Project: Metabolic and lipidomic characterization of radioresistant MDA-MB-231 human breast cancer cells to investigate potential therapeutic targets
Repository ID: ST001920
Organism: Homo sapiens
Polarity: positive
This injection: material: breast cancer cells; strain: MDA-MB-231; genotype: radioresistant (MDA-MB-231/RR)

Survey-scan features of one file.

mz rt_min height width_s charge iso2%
610.9 1.25 5.2e4 6 - -
819.9 1.25 5.6e4 15 - -
578.5 1.25 4.9e4 6 - -
787.0 1.25 1.5e5 10 - -
761.2 1.26 5.5e4 3 - -
578.8 1.26 5.2e4 15 - -
594.9 1.26 5.7e4 8 - -
732.5 1.26 5.0e4 7 - -
1013.2 1.26 9.7e4 7 - -
1013.0 1.26 5.4e4 4 - -
1010.7 1.27 7.9e4 2 - -
786.1 1.27 7.1e4 2 - -
820.0 1.27 4.9e4 8 - -
720.4 1.27 4.8e4 10 1 -
1011.6 1.27 1.5e5 4 1 -
761.4 1.27 6.0e4 11 - -
760.8 1.28 8.4e4 1 - -
720.3 1.28 5.5e4 9 - -
802.8 1.28 1.3e5 10 1 -
801.1 1.28 1.0e5 10 - -
760.1 1.28 5.8e4 1 - -
1009.4 1.28 5.1e4 6 - -
801.1 1.29 9.3e4 8 - -
804.6 1.29 5.0e4 4 - -
593.0 1.29 4.8e4 7 - -
1011.6 1.29 1.6e5 6 - -
563.2 1.29 4.9e4 14 - -
786.9 1.29 1.4e5 11 - -
594.7 1.30 5.3e4 4 - -
610.9 1.30 5.5e4 11 - -
1009.3 1.30 4.6e4 7 - -
1011.1 1.30 1.4e5 4 - -
786.1 1.30 5.4e4 1 - -
732.6 1.30 5.3e4 3 - -
1012.6 1.30 1.1e5 3 - -
819.4 1.31 6.7e4 5 - -
789.3 1.31 4.7e4 2 - -
760.5 1.31 1.2e5 10 - -
507.6 1.31 7.3e4 10 - -
1010.4 1.32 5.6e4 3 - -
610.1 1.32 4.8e4 10 - -
785.9 1.32 4.8e4 4 - -
803.2 1.32 1.2e5 7 - -
732.5 1.32 5.3e4 1 - -
761.5 1.32 6.5e4 12 - -
608.9 1.32 5.0e4 8 - -
784.7 1.33 4.5e4 12 - -
786.9 1.33 1.3e5 1 - -
1011.3 1.34 1.5e5 3 - -
804.5 1.34 5.3e4 3 - -
1013.3 1.34 6.5e4 11 - -
1010.5 1.34 6.4e4 5 - -
594.9 1.34 5.9e4 12 - -
610.9 1.34 5.1e4 8 - -
787.2 1.34 1.4e5 9 - -
761.7 1.34 5.5e4 1 - -
578.7 1.35 5.4e4 9 - -
1010.1 1.36 4.8e4 6 - -
800.8 1.36 1.0e5 11 - -
563.2 1.36 5.5e4 3 - -
732.7 1.36 4.6e4 1 - -
1011.3 1.36 1.6e5 3 1 -
802.8 1.36 1.2e5 7 - -
1010.8 1.37 7.8e4 1 - -
506.6 1.37 1.9e5 19 - -
1013.3 1.38 7.1e4 7 - -
804.1 1.38 8.2e4 10 - -
802.0 1.38 8.1e4 5 - -
787.9 1.38 1.1e5 15 - -
802.2 1.38 9.6e4 13 - -
1013.6 1.38 6.6e4 3 - -
608.8 1.39 5.6e4 10 - -
804.0 1.39 7.8e4 7 - -
820.3 1.39 4.7e4 4 - -
610.3 1.39 4.6e4 6 - -
805.1 1.39 4.6e4 5 - -
819.2 1.40 8.3e4 13 - -
819.7 1.40 5.2e4 5 - -
786.0 1.41 5.0e4 1 - -
1010.8 1.41 1.3e5 2 - -
760.6 1.41 1.1e5 7 - -
507.6 1.41 6.2e4 2 - -
758.7 1.41 4.5e4 9 - -
610.9 1.41 5.6e4 16 - -
608.6 1.42 4.6e4 2 - -
1011.9 1.42 1.3e5 14 - -
788.5 1.42 7.9e4 3 - -
594.8 1.42 5.1e4 8 - -
563.1 1.42 5.0e4 5 - -
818.8 1.42 7.7e4 8 1 -
1010.2 1.42 5.0e4 7 - -
785.9 1.42 5.6e4 3 - -
785.5 1.42 5.3e4 6 - -
578.8 1.42 4.9e4 3 - -
1011.0 1.43 1.3e5 4 - -
1009.3 1.43 4.7e4 11 - -
1011.3 1.43 1.8e5 18 - -
761.7 1.43 5.2e4 6 - -
720.4 1.43 4.8e4 12 - -
788.0 1.43 9.2e4 22 - -
800.5 1.43 7.5e4 5 - -
732.5 1.43 5.3e4 9 - -
801.5 1.44 7.0e4 3 - -
592.7 1.44 4.7e4 2 - -
787.0 1.44 1.3e5 3 - -
1012.5 1.45 1.1e5 6 1 -
732.6 1.45 6.4e4 4 - -
578.7 1.45 5.1e4 12 - -
761.4 1.45 5.9e4 7 - -
803.2 1.46 1.1e5 3 - -
760.7 1.46 9.8e4 3 - -
803.0 1.46 1.2e5 8 - -
788.3 1.46 9.4e4 13 - -
507.6 1.46 7.0e4 3 - -
576.5 1.46 4.8e4 3 - -
595.0 1.46 4.5e4 1 - -
786.6 1.46 1.5e5 9 - -
760.6 1.47 1.1e5 8 - -
1012.3 1.47 1.2e5 1 - -
595.0 1.47 4.8e4 5 - -
720.6 1.47 4.6e4 3 - -
761.5 1.48 6.4e4 7 - -
819.3 1.48 6.8e4 2 - -
1013.3 1.48 6.8e4 7 1 27
802.4 1.48 9.0e4 4 - -
818.3 1.48 4.6e4 4 - -
594.6 1.48 5.1e4 7 - -
1010.5 1.48 5.5e4 2 - -
1013.7 1.48 5.0e4 1 - -
611.0 1.49 5.6e4 3 - -
801.1 1.49 9.2e4 12 - -
785.8 1.49 4.7e4 5 - -
1009.3 1.49 5.4e4 8 - -
758.4 1.50 4.5e4 6 - -
1011.0 1.50 1.3e5 2 - -
1013.7 1.51 4.9e4 1 - -
786.1 1.51 5.5e4 1 - -
1013.0 1.51 7.0e4 2 - -
802.5 1.51 1.2e5 6 - -
507.6 1.51 6.6e4 3 - -
732.5 1.52 5.7e4 7 - -
789.3 1.52 4.6e4 5 - -
1011.8 1.52 1.1e5 3 - -
1010.5 1.52 6.4e4 5 - -
592.7 1.52 4.6e4 5 - -
1012.3 1.52 1.1e5 7 - -
786.1 1.52 6.1e4 2 - -
800.7 1.52 9.9e4 11 - -
787.1 1.52 1.5e5 12 - -
818.8 1.53 7.2e4 8 - -
578.6 1.53 5.0e4 14 - -
1010.8 1.53 8.5e4 2 - -
507.6 1.53 9.0e4 2 - -
506.6 1.54 1.5e5 2 - -
760.6 1.54 1.0e5 5 1 -
758.6 1.54 4.5e4 12 - -
803.0 1.55 1.2e5 9 - -
818.5 1.55 6.1e4 7 - -
720.5 1.55 4.9e4 3 - -
507.6 1.56 6.3e4 1 - -
593.1 1.56 5.3e4 6 - -
786.1 1.57 7.3e4 6 - -
507.6 1.57 7.3e4 2 - -
803.0 1.57 1.3e5 6 - -
563.1 1.57 5.3e4 13 - -
610.8 1.57 4.8e4 7 - -
506.6 1.58 1.6e5 8 - -
819.8 1.58 5.8e4 18 - -
760.0 1.58 5.2e4 3 - -
784.8 1.58 4.8e4 11 - -
786.6 1.58 1.3e5 5 - -
801.2 1.58 9.9e4 10 - -
761.5 1.58 6.0e4 2 - -
818.9 1.59 7.8e4 7 - -
788.9 1.59 6.5e4 16 1 -
1011.3 1.59 1.6e5 22 - -
801.5 1.59 9.0e4 6 - -
1009.3 1.59 4.8e4 7 1 -
801.8 1.59 5.3e4 1 - -
1010.5 1.60 7.2e4 4 - -
804.6 1.60 6.3e4 2 - -
800.2 1.60 6.7e4 4 - -
1013.2 1.60 7.7e4 5 - -
594.8 1.60 5.2e4 11 - -
803.1 1.61 1.5e5 7 - -
819.0 1.61 6.7e4 1 - -
1012.6 1.62 1.1e5 2 - -
1010.7 1.62 7.8e4 3 - -
507.6 1.62 7.0e4 4 - -
817.0 1.62 5.0e4 2 - -
804.0 1.63 9.4e4 8 - -
788.1 1.63 9.1e4 16 1 -
532.2 1.63 4.5e4 9 - -
720.4 1.63 5.1e4 5 - -
595.0 1.63 5.1e4 5 - -
1012.3 1.63 1.3e5 21 - -
761.2 1.63 5.5e4 7 - -
786.6 1.63 1.5e5 8 - -
786.8 1.64 1.5e5 11 - -
820.3 1.64 4.5e4 2 - -
1013.4 1.64 7.3e4 12 - -
1009.3 1.64 4.9e4 8 - -
788.3 1.64 8.6e4 9 - -
594.9 1.64 5.2e4 9 1 -
594.8 1.65 5.3e4 2 - -
800.7 1.65 8.9e4 8 - -
802.1 1.65 8.6e4 6 - -
563.2 1.65 4.9e4 12 1 -
800.1 1.66 5.0e4 3 - -
803.2 1.66 1.1e5 1 - -
819.0 1.66 8.0e4 8 - -
732.7 1.66 5.1e4 1 1 -
800.8 1.66 9.2e4 9 - -
1011.8 1.67 1.5e5 5 - -
507.6 1.67 6.1e4 3 - -
1012.6 1.67 1.0e5 5 - -
802.7 1.67 1.1e5 3 - -
608.8 1.68 4.9e4 21 - -
801.4 1.68 9.0e4 7 - -
1013.8 1.68 6.5e4 2 - -
611.0 1.68 5.5e4 11 - -
785.2 1.68 4.7e4 13 - -
761.5 1.68 6.4e4 7 - -
801.8 1.68 6.0e4 2 - -
1010.5 1.68 5.4e4 1 - -
760.5 1.69 1.1e5 19 - -
507.6 1.69 7.1e4 4 - -
789.0 1.69 5.3e4 3 - -
786.2 1.69 8.9e4 4 - -
1012.9 1.70 6.7e4 1 - -
610.9 1.70 5.4e4 6 - -
804.9 1.70 4.7e4 7 - -
1010.1 1.70 4.7e4 2 - -
732.6 1.71 4.8e4 1 1 -
800.9 1.72 9.2e4 17 - -
1010.8 1.72 9.9e4 1 - -
594.7 1.72 4.9e4 10 - -
805.2 1.72 4.7e4 4 - -
802.7 1.72 1.3e5 3 - -
720.4 1.72 5.5e4 3 - -
578.7 1.73 5.0e4 16 - -
1011.9 1.73 1.2e5 8 - -
760.7 1.73 1.0e5 1 - -
788.1 1.73 9.9e4 7 - -
788.3 1.73 7.5e4 3 - -
802.2 1.73 6.7e4 1 - -
1011.5 1.73 1.6e5 5 - -
761.4 1.73 6.0e4 6 - -
786.8 1.74 1.4e5 16 - -
507.6 1.74 7.4e4 3 1 -
788.7 1.74 6.8e4 6 - -
563.2 1.74 5.0e4 6 - -
786.0 1.74 6.5e4 2 - -
1009.2 1.75 4.5e4 5 - -
804.0 1.75 6.9e4 11 - -
611.0 1.75 5.4e4 7 - -
1010.4 1.75 6.2e4 5 - -
800.7 1.76 8.8e4 2 1 -
610.5 1.76 4.5e4 5 - -
803.3 1.76 1.2e5 7 - -
1010.6 1.76 7.7e4 2 - -
608.9 1.76 5.6e4 16 - -
803.8 1.77 8.9e4 8 - -
760.8 1.77 8.6e4 2 - -
819.9 1.77 5.7e4 11 - -
1013.3 1.77 8.0e4 11 - -
594.8 1.77 4.8e4 2 - -
787.0 1.78 1.3e5 3 1 -
1013.5 1.78 8.1e4 3 - -
785.6 1.78 4.7e4 5 - -
732.5 1.78 5.5e4 16 - -
820.3 1.78 4.8e4 4 - -
610.2 1.78 4.5e4 12 - -
818.4 1.79 6.0e4 8 - -
563.1 1.79 4.8e4 3 - -
788.2 1.79 7.4e4 2 - -
610.7 1.79 5.4e4 3 - -
720.4 1.80 5.0e4 5 - -
786.3 1.80 8.9e4 2 - -
1012.4 1.80 1.2e5 10 - -
801.2 1.80 9.2e4 12 - -
506.7 1.80 1.3e5 1 1 -
787.9 1.80 8.4e4 4 - -
820.0 1.80 5.1e4 7 - -
732.5 1.81 5.4e4 5 - -
1010.6 1.81 6.8e4 3 - -
804.4 1.81 6.8e4 3 1 -
789.3 1.81 5.0e4 7 - -
802.4 1.81 8.4e4 3 - -
786.8 1.81 1.4e5 8 - -
801.9 1.82 7.2e4 10 - -
804.7 1.82 4.6e4 3 1 -
802.7 1.82 1.1e5 5 - -
819.0 1.82 6.8e4 12 - -
761.5 1.82 6.4e4 9 - -
1011.8 1.82 1.0e5 1 - -
785.9 1.82 5.5e4 4 - -
732.6 1.82 5.3e4 6 - -
819.8 1.83 5.6e4 12 - -
720.4 1.83 5.4e4 5 - -
594.7 1.83 5.6e4 8 - -
789.1 1.83 5.8e4 10 - -
787.7 1.83 9.1e4 2 - -
818.6 1.83 6.4e4 4 - -
1010.1 1.83 4.7e4 7 - -
801.4 1.84 9.8e4 2 1 -
595.1 1.84 5.9e4 6 - -
1013.3 1.84 6.5e4 5 1 -
761.2 1.84 4.7e4 1 - -
804.3 1.84 6.3e4 3 - -
507.6 1.84 8.0e4 2 - -
800.2 1.84 5.3e4 2 - -
802.4 1.85 7.4e4 1 - -
820.2 1.85 4.9e4 7 1 -
758.6 1.85 4.6e4 7 - -
758.6 1.86 4.5e4 8 - -
1009.3 1.86 5.0e4 8 - -
805.0 1.86 4.8e4 7 - -
592.5 1.86 4.7e4 2 - -
1011.4 1.87 1.6e5 11 - -
720.3 1.87 4.9e4 3 - -
786.1 1.87 6.2e4 2 - -
789.1 1.87 5.6e4 3 - -
592.6 1.87 4.6e4 6 - -
761.5 1.87 6.2e4 6 - -
787.3 1.88 1.4e5 27 - -
1013.4 1.88 7.5e4 5 - -
1012.8 1.88 9.6e4 1 - -
760.9 1.88 8.9e4 1 - -
802.4 1.89 8.6e4 2 - -
507.6 1.89 6.5e4 4 - -
760.0 1.89 5.8e4 4 - -
1013.4 1.89 8.2e4 6 - -
802.4 1.89 8.8e4 1 - -
787.9 1.90 1.1e5 9 - -
1011.9 1.90 9.2e4 1 - -
732.5 1.90 5.9e4 6 - -
1013.7 1.90 5.0e4 1 - -
789.3 1.91 5.0e4 9 - -
804.5 1.91 5.9e4 5 - -
819.2 1.91 6.5e4 2 - -
1011.5 1.92 1.5e5 3 - -
803.6 1.92 1.0e5 7 1 -
720.4 1.92 5.6e4 4 - -
1010.6 1.92 6.7e4 2 - -
1012.1 1.92 1.0e5 3 - -
804.0 1.92 8.0e4 9 1 -
802.1 1.92 7.6e4 6 - -
506.7 1.93 1.6e5 2 1 -
563.3 1.93 4.8e4 4 - -
802.5 1.94 9.6e4 2 - -
507.6 1.95 6.6e4 2 - -
803.2 1.95 1.2e5 5 - -
800.7 1.95 8.2e4 3 - -
1011.0 1.96 1.2e5 6 - -
760.6 1.96 1.1e5 4 - -
1012.9 1.96 8.8e4 1 - -
787.7 1.97 1.2e5 7 - -
804.7 1.97 5.3e4 6 - -
801.3 1.98 9.1e4 7 - -
